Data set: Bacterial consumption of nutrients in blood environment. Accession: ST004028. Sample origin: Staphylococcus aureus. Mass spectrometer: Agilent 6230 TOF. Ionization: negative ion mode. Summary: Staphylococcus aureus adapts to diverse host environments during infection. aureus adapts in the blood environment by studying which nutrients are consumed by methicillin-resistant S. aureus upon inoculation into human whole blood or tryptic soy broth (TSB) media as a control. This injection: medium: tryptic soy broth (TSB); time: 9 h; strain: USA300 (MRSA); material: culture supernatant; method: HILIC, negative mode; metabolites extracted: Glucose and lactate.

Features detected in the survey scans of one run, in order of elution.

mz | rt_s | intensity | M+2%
649.512 | 263 | 1.6e4 | -
374.202 | 263 | 1.5e4 | -
360.177 | 263 | 1.4e4 | -
257.060 | 263 | 1.4e4 | -
575.329 | 263 | 1.0e4 | -
355.120 | 263 | 9.4e3 | -
434.158 | 263 | 8.1e3 | -
580.283 | 263 | 6.4e3 | -
482.253 | 263 | 6.3e3 | -
475.263 | 264 | 4.0e4 | -
215.138 | 264 | 3.4e4 | -
381.189 | 264 | 2.4e4 | -
372.149 | 264 | 2.1e4 | -
255.025 | 264 | 2.0e4 | -
477.256 | 264 | 2.0e4 | -
390.168 | 264 | 1.8e4 | -
317.123 | 264 | 1.7e4 | -
407.178 | 264 | 1.7e4 | -
316.147 | 264 | 1.6e4 | -
363.175 | 264 | 1.6e4 | -
263.104 | 264 | 1.6e4 | -
472.197 | 264 | 1.6e4 | -
427.188 | 264 | 1.4e4 | -
383.169 | 264 | 1.0e4 | -
624.305 | 264 | 1.0e4 | -
556.304 | 264 | 9.7e3 | -
247.110 | 264 | 9.5e3 | -
432.181 | 264 | 8.4e3 | -
560.295 | 264 | 7.6e3 | -
431.185 | 264 | 5.9e3 | -
452.196 | 264 | 5.8e3 | -
289.137 | 265 | 4.2e4 | -
279.101 | 265 | 3.6e4 | -
481.242 | 265 | 1.9e4 | -
314.204 | 265 | 1.2e4 | -
235.103 | 265 | 9.5e3 | -
618.309 | 265 | 9.3e3 | -
514.278 | 265 | 8.6e3 | -
739.196 | 265 | 7.1e3 | -
543.254 | 265 | 6.6e3 | -
548.261 | 265 | 6.4e3 | -
111.868 | 265 | 6.0e3 | -
530.260 | 265 | 5.9e3 | -
589.190 | 265 | 5.8e3 | -
572.296 | 265 | 5.4e3 | -
426.178 | 266 | 2.2e4 | -
395.168 | 266 | 1.8e4 | -
320.138 | 266 | 1.3e4 | -
310.109 | 266 | 8.9e3 | -
226.070 | 266 | 7.0e3 | -
306.918 | 266 | 6.0e3 | -
306.124 | 266 | 5.8e3 | -
171.064 | 266 | 5.4e3 | -
479.259 | 267 | 4.5e4 | -
467.216 | 267 | 2.3e4 | -
219.043 | 267 | 2.1e4 | -
443.241 | 267 | 2.0e4 | -
611.192 | 267 | 9.0e3 | -
515.234 | 267 | 8.6e3 | -
275.096 | 267 | 8.2e3 | -
424.169 | 267 | 7.8e3 | -
590.306 | 267 | 6.2e3 | -
599.279 | 267 | 5.7e3 | -
596.286 | 268 | 1.6e4 | -
456.213 | 268 | 1.5e4 | -
521.173 | 268 | 1.4e4 | -
585.271 | 268 | 1.4e4 | -
717.214 | 268 | 1.4e4 | -
340.109 | 268 | 1.3e4 | -
486.224 | 268 | 1.0e4 | -
290.132 | 268 | 9.9e3 | -
346.153 | 268 | 9.1e3 | -
459.233 | 268 | 9.0e3 | -
284.094 | 268 | 8.2e3 | -
968.007 | 268 | 8.0e3 | -
411.113 | 268 | 7.7e3 | -
592.277 | 268 | 7.6e3 | -
502.246 | 268 | 7.4e3 | -
845.399 | 268 | 7.2e3 | -
730.339 | 268 | 6.5e3 | -
558.281 | 268 | 5.4e3 | -
455.242 | 269 | 4.5e4 | -
287.129 | 269 | 2.0e4 | -
328.180 | 269 | 1.7e4 | -
451.059 | 269 | 1.5e4 | -
473.061 | 269 | 1.2e4 | -
642.287 | 269 | 1.1e4 | -
536.200 | 269 | 9.3e3 | -
468.211 | 269 | 8.4e3 | -
556.293 | 269 | 8.2e3 | -
747.234 | 269 | 7.3e3 | -
216.140 | 269 | 5.7e3 | -
449.059 | 270 | 2.3e4 | -
273.138 | 270 | 2.2e4 | -
593.226 | 270 | 1.9e4 | -
453.102 | 270 | 1.9e4 | -
451.062 | 270 | 1.5e4 | -
263.108 | 270 | 1.4e4 | -
298.105 | 270 | 1.2e4 | -
586.284 | 270 | 9.2e3 | -
